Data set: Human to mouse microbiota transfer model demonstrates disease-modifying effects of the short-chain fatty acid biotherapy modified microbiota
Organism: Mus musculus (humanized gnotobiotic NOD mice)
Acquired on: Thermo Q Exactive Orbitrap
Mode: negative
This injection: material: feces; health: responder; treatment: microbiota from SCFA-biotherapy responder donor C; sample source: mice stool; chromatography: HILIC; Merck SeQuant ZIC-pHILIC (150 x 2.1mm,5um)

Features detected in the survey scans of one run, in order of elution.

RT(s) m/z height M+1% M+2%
376 315.0712 2.5e5 - -
376 300.1079 2.4e5 - -
378 121.0294 2.4e6 - -
379 189.0310 2.4e5 - -
379 523.1018 2.4e5 - -
383 144.9753 1.2e6 - -
386 188.0352 3.8e5 - -
386 176.0361 3.1e5 - -
388 91.0219 1.1e6 - -
389 188.0928 3.3e5 - -
390 112.9770 2.4e5 - -
392 315.1238 2.3e6 21 -
392 277.0591 2.5e5 - -
393 241.0830 1.1e6 15 -
393 91.0219 9.8e5 - -
394 282.0617 7.8e5 - -
396 176.0384 2.8e5 - -
407 94.9805 1.5e6 - -
407 106.0410 1.0e6 - -
407 91.0220 8.4e5 - -
410 184.9678 4.2e5 - -
411 122.9675 4.8e5 - -
411 166.9573 3.4e5 - -
415 106.0410 1.6e6 - -
416 524.2992 2.4e5 - -
418 94.9805 1.4e6 - -
418 228.9317 2.7e5 - -
421 94.9805 1.5e6 - -
421 217.1192 2.3e5 - -
422 108.9961 4.4e5 - -
424 106.0410 9.7e5 - -
426 291.1371 2.7e5 - -
427 188.9392 5.2e5 - -
427 571.2875 2.7e5 - -
430 191.0020 2.4e5 - -
431 482.2525 4.9e5 - -
432 496.2687 3.3e5 - -
432 321.1095 2.6e5 - -
436 155.1078 2.6e5 - -
437 94.9805 1.5e6 - -
437 198.0408 3.0e5 - -
437 252.1277 2.5e5 - -
440 135.9709 1.9e6 - -
440 221.1546 3.2e5 - -
441 157.1233 3.4e5 - -
442 515.1221 3.1e5 - -
442 284.2678 3.1e5 - -
442 269.0220 2.5e5 - -
443 177.0920 2.3e5 - -
444 287.6116 5.0e5 - -
446 107.0362 4.4e5 - -
446 109.0406 3.8e5 - -
446 92.0253 2.6e5 - -
447 323.6261 1.7e6 - -
447 281.1295 9.9e5 - -
447 498.2895 5.5e5 - -
448 293.1757 2.4e6 - -
448 267.1335 8.7e5 51 -
448 207.0120 7.6e5 - -
448 536.2652 5.9e5 - -
448 531.2995 4.1e5 - -
448 246.0758 3.0e5 - -
449 211.1342 2.7e5 - -
450 487.3059 1.2e6 - -
450 316.1357 8.7e5 - -
450 143.1076 8.1e5 - -
451 221.0123 3.8e5 - -
451 514.3247 2.2e6 27 -
451 116.9344 1.5e6 - -
451 296.1632 1.2e6 42 -
451 121.0406 5.6e5 - -
451 584.3547 5.6e5 - -
451 130.9309 3.8e5 - -
452 941.5110 2.0e6 49 -
452 455.1014 9.9e5 - -
452 410.2297 6.2e5 - -
452 145.0508 5.5e5 - -
453 298.1325 2.5e6 44 -
453 493.1619 1.6e6 - -
453 317.6406 1.5e6 - -
453 292.1470 1.5e6 - -
453 157.0868 1.1e6 - -
453 316.6336 1.1e6 - -
453 409.1909 9.6e5 - -
453 330.2035 9.5e5 - -
453 389.2075 8.4e5 - -
453 170.9755 6.1e5 - -
454 94.9805 1.8e6 - -
454 499.3070 1.6e6 - -
454 409.2228 1.4e6 - -
454 465.3222 1.2e6 - -
454 411.2388 9.8e5 - -
454 381.1923 9.0e5 - -
454 273.1122 7.0e5 - -
454 205.7136 5.9e5 - -
455 503.3355 2.3e6 - -
455 151.0582 2.1e6 - -
455 123.9019 2.1e6 - -
455 285.0612 1.2e6 - -
455 214.0935 1.2e6 - -
